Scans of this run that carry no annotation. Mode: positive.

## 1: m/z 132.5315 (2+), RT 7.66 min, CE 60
59.9311;0.071
88.0049;0.135
88.5036;0.044
88.5068;0.041
89.0026;1.000
89.5037;0.056
90.0013;0.072
97.0101;0.141
97.5122;0.059
98.0078;0.874
98.5091;0.063
99.0063;0.061
99.5129;0.040
100.0149;0.040
100.5105;0.339
101.0118;0.041
107.0130;0.083
109.5156;0.106
112.0181;0.053
115.9645;0.144
117.9599;0.692
118.9678;0.224
119.9574;0.046
135.9703;0.230
140.9757;0.052

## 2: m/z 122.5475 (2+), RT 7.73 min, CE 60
56.9657;1.000
58.5055;0.076
67.5107;0.266
70.0135;0.052
76.5159;0.234
79.0186;0.624
79.0549;0.063
88.0238;0.574
90.5264;0.104
95.0498;0.083
97.0290;0.043
99.5316;0.096
105.0704;0.073
107.0734;0.104

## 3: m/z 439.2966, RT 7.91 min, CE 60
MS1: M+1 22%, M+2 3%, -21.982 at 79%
55.0552;0.061
57.0708;0.045
67.0551;0.084
79.0548;0.044
81.0709;0.041
91.0550;0.044
93.0701;0.051
95.0862;0.077
98.9854;0.040
105.0703;0.058
121.1018;0.050
132.9958;0.065
133.1018;0.045
216.1645;0.048
364.6681;0.039
421.2856;0.044
439.2970;1.000

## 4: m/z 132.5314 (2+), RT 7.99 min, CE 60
59.9311;0.078
88.0050;0.150
88.5037;0.047
88.5068;0.045
89.0027;1.000
89.5040;0.063
90.0012;0.052
97.0102;0.130
97.5122;0.085
98.0079;0.852
98.5088;0.064
99.0065;0.072
100.5105;0.374
107.0130;0.074
109.5157;0.119
112.0180;0.046
115.9645;0.152
117.9599;0.737
118.9679;0.239
119.9575;0.051
135.9703;0.251
140.9756;0.050

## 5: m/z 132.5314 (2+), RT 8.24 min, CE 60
59.9311;0.084
88.0049;0.163
88.5066;0.079
89.0027;1.000
89.5039;0.073
90.0013;0.076
97.0102;0.136
97.5122;0.073
98.0079;0.952
98.5089;0.064
99.0065;0.072
99.5128;0.054
100.5106;0.379
107.0130;0.088
109.5158;0.114
112.0182;0.067
115.9645;0.146
117.9599;0.730
118.9679;0.253
119.9574;0.048
135.9703;0.225
140.9756;0.051
158.9865;0.042

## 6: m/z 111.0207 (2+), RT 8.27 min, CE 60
57.9357;0.065
72.8640;0.040
74.9382;0.043
77.9406;0.041
87.5051;0.048
88.0049;0.941
88.5038;0.515
89.0027;0.215
92.3042;0.045
97.0101;1.000
97.5087;0.050
98.0079;0.188
99.5126;0.101
100.5105;0.060
106.0151;0.085
107.0132;0.048
115.9645;0.979
116.9622;0.086
116.9722;0.336
117.9600;0.173
133.9750;0.249
134.9730;0.050
206.7532;0.055

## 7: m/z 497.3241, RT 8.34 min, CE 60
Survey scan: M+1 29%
98.9848;0.173
250.0773;0.081
361.9416;0.079
497.3243;1.000

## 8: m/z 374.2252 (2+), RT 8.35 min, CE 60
59.0501;0.526
60.0456;0.080
74.5199;0.057
87.0447;0.158
92.3065;0.146
103.7155;0.065
110.4620;0.065
118.0654;0.092
130.0654;0.125
132.0809;0.120
132.5656;0.072
145.0886;0.079
146.0968;1.000
160.1126;0.147
160.6143;0.078
180.1282;0.125
189.1331;0.417
204.1369;0.073
233.2174;0.085
279.1873;0.145
319.2151;0.111
322.3698;0.081
337.2282;0.130

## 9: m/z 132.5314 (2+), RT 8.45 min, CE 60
59.9312;0.079
88.0049;0.146
88.5036;0.041
88.5067;0.051
89.0026;1.000
89.5036;0.066
90.0012;0.054
97.0101;0.132
97.5123;0.073
98.0079;0.865
98.5087;0.081
99.0063;0.066
99.5128;0.048
100.0149;0.041
100.5105;0.356
107.0130;0.094
109.5157;0.107
112.0182;0.053
115.9645;0.147
117.9599;0.738
118.9678;0.238
119.9575;0.042
135.9703;0.240
140.9756;0.042

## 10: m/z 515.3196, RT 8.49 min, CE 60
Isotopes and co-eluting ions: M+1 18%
50.7949;0.063
74.2333;0.066
74.2569;0.078
92.3013;0.165
92.3073;0.192
101.0669;0.066
245.6539;0.080
515.3212;1.000

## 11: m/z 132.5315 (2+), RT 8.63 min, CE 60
59.9311;0.102
88.0049;0.137
88.5068;0.049
89.0027;1.000
89.5037;0.052
90.0012;0.055
97.0102;0.159
97.5122;0.074
98.0079;0.910
98.5091;0.066
99.0063;0.062
99.5128;0.046
100.5105;0.354
107.0130;0.098
109.5157;0.096
112.0183;0.054
115.9645;0.178
117.9599;0.832
118.9679;0.280
119.9575;0.054
135.9703;0.238
140.9757;0.057

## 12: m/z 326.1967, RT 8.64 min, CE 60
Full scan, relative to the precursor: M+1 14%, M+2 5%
75.0269;0.077
93.0373;0.142
153.0035;0.125
155.0191;0.270
156.9986;0.114
171.0141;1.000
172.9934;0.089
221.1021;0.044
237.0975;0.181
303.1803;0.067

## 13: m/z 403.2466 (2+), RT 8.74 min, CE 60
59.0501;0.726
71.1001;0.049
85.2970;0.046
87.0445;0.239
91.0549;0.106
92.3064;0.091
94.8501;0.049
111.3929;0.064
118.0656;0.131
125.2937;0.052
130.7329;0.053
131.0733;0.059
132.0810;0.220
146.0968;1.000
150.7017;0.068
160.1123;0.088
172.1125;0.064
180.1284;0.215
189.1332;0.344
204.1384;0.114
236.6415;0.054
279.1858;0.222
319.1198;0.057
319.2187;0.068
344.1256;0.055
511.1982;0.056
521.1048;0.065
538.9623;0.054
599.3382;0.060
724.5991;0.063

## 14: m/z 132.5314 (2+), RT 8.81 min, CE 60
59.9312;0.077
88.0049;0.146
88.5068;0.052
89.0026;1.000
89.5036;0.067
90.0014;0.063
97.0102;0.129
97.5125;0.058
98.0079;0.927
98.5089;0.072
99.0065;0.065
99.5129;0.047
100.5106;0.399
107.0130;0.080
109.5158;0.115
112.0181;0.056
115.9645;0.155
116.9721;0.040
117.9599;0.776
118.9679;0.259
119.9576;0.052
135.9702;0.228
140.9758;0.051

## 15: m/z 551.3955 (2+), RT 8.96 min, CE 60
80.4397;0.043
81.5667;0.043
85.1020;0.115
87.0446;0.059
89.0604;1.000
90.6892;0.042
92.3048;0.302
94.2477;0.046
109.6452;0.046
117.0913;0.051
119.9890;0.040
133.0864;0.441
177.1115;0.096
189.1058;0.048
192.4939;0.061
206.8869;0.052
254.4974;0.053
356.8051;0.051
655.5316;0.052
775.9229;0.054
875.6828;0.053
939.3282;0.057

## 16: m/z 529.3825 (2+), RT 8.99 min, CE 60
85.1019;0.067
87.0448;0.307
89.0604;1.000
92.3047;0.063
102.0682;0.042
133.0861;0.350
177.1123;0.153

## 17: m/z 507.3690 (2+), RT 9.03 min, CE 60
71.0864;0.158
73.0292;0.340
85.1018;0.097
87.0448;0.146
89.0604;1.000
92.3034;0.102
133.0861;0.376
177.1121;0.172

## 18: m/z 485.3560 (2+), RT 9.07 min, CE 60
71.0863;0.168
73.0292;0.296
85.1020;0.117
87.0448;0.169
89.0603;1.000
92.3027;0.083
124.0808;0.040
133.0863;0.424
177.1125;0.139

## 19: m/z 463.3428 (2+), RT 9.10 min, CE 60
71.0864;0.196
73.0293;0.319
85.1018;0.088
87.0446;0.134
89.0604;1.000
102.0680;0.066
133.0861;0.377
177.1127;0.089

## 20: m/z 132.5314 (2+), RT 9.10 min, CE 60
59.9311;0.077
88.0049;0.133
88.5067;0.070
89.0026;1.000
89.5038;0.059
90.0012;0.059
97.0101;0.130
97.5121;0.082
98.0078;0.958
98.5088;0.073
99.0064;0.057
99.5128;0.041
100.5105;0.391
107.0130;0.090
109.5157;0.117
112.0182;0.055
115.9644;0.152
117.9599;0.779
118.9678;0.242
119.9574;0.044
135.9702;0.246
140.9757;0.051

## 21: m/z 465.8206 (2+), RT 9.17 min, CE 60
71.0865;0.117
79.0553;0.190
82.5664;0.145
85.1016;0.110
89.0605;1.000
91.1580;0.124
118.0653;0.179
128.1923;0.122
131.0002;0.198
133.0859;0.182
146.0597;0.192
148.0979;0.141
159.0909;0.172
182.6381;0.147
188.0704;0.196
198.4679;0.155
305.3584;0.181
313.4824;0.183
357.2831;0.146
360.2248;0.158
520.9481;0.171
528.9413;0.186
613.3394;0.235
614.3367;0.185
657.3680;0.518
737.3641;0.150

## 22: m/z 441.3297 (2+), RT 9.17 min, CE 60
67.0550;0.042
69.0707;0.088
71.0864;0.213
73.0292;0.296
80.0551;0.045
81.0707;0.101
85.1019;0.138
87.0447;0.156
89.0604;1.000
93.0705;0.083
95.0861;0.147
98.9848;0.537
102.0681;0.084
105.0703;0.082
119.0862;0.087
133.0861;0.391
155.0105;0.231
177.1122;0.136

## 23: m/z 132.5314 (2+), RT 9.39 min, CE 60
59.9311;0.080
88.0049;0.150
88.5066;0.059
89.0026;1.000
89.5035;0.077
90.0012;0.064
97.0101;0.123
97.5124;0.070
98.0078;0.882
98.5088;0.051
99.0062;0.061
99.5128;0.046
100.5104;0.323
107.0130;0.082
109.5157;0.122
112.0182;0.051
115.9645;0.158
116.9722;0.041
117.9599;0.767
118.9678;0.262
119.9577;0.047
135.9702;0.224
140.9755;0.059

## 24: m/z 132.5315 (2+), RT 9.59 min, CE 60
59.9311;0.076
88.0050;0.116
88.5037;0.044
89.0027;0.887
89.5037;0.053
90.0012;0.062
97.0101;0.135
97.5125;0.077
98.0079;1.000
98.5087;0.064
99.0063;0.062
100.5105;0.331
107.0130;0.107
109.5157;0.149
112.0183;0.057
115.9645;0.132
117.9599;0.786
118.9678;0.235
119.9575;0.049
135.9703;0.226

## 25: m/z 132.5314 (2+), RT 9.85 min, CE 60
59.9312;0.086
88.0050;0.137
88.5067;0.057
89.0026;1.000
89.5039;0.064
90.0012;0.067
97.0101;0.158
97.5123;0.072
98.0079;0.901
98.5088;0.068
99.0064;0.059
99.5128;0.050
100.5105;0.399
107.0130;0.079
109.5157;0.127
112.0182;0.059
115.9644;0.141
117.9599;0.742
118.9679;0.239
119.9575;0.049
135.9702;0.239
140.9755;0.060

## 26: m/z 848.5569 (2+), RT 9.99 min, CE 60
133.0861;0.226
137.0598;0.048
177.1132;0.040
225.5281;0.041
275.8939;0.045
283.1785;0.050
309.2791;1.000
367.8988;0.055
399.2631;0.050
426.2017;0.049
485.6520;0.047
520.8699;0.052
520.9451;0.069
533.2546;0.059
1315.0581;0.070
1503.3589;0.070

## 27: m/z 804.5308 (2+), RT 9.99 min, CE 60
133.0860;0.256
177.1126;0.049
309.2787;1.000
310.2821;0.092

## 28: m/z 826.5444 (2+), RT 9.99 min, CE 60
133.0860;0.196
309.2791;1.000
310.2825;0.092
435.7667;0.044
546.4426;0.046
822.4399;0.046

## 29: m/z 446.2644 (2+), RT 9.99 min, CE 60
75.0925;0.043
79.0551;0.045
87.0448;0.614
91.0583;0.210
92.3049;0.193
105.0704;0.046
106.0658;0.057
117.0574;0.052
117.0705;0.047
118.0656;0.185
130.0653;0.231
131.0731;0.162
132.0811;0.077
133.0886;0.056
144.0808;0.161
145.0887;0.164
146.0967;1.000
147.1000;0.075
152.0968;0.049
158.0969;0.155
165.0707;0.046
167.0555;0.047
172.1123;0.073
173.1198;0.069
180.1277;0.571
180.6295;0.084
204.1394;0.279
232.1512;0.220
319.2166;0.421
330.3907;0.044
360.0281;0.077
423.2651;0.154
481.3073;0.043
519.3398;0.046
689.3966;0.052
723.8381;0.046

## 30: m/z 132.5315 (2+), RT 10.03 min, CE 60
59.9312;0.077
88.0049;0.133
88.5066;0.072
89.0026;1.000
89.5037;0.070
90.0012;0.066
97.0101;0.126
97.5124;0.063
98.0078;0.893
98.5087;0.072
99.0065;0.067
99.5129;0.041
100.5105;0.343
107.0130;0.087
109.5156;0.096
112.0182;0.050
115.9644;0.146
117.9599;0.722
118.9678;0.223
119.9574;0.049
135.9702;0.230
140.9756;0.042

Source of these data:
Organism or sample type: Rattus norvegicus
MS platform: Thermo Q Exactive Orbitrap
Preparation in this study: Feces (100 mg) extracted with 75% methanol, sonicated, centrifuged and filtered; reversed-phase UPLC HSS T3 column, Thermo Q Exactive Orbitrap.
Health: CCl4-induced liver fibrosis
Material: feces
Time: 2 weeks
Treatment: normal saline (CCl4 model control)
Title: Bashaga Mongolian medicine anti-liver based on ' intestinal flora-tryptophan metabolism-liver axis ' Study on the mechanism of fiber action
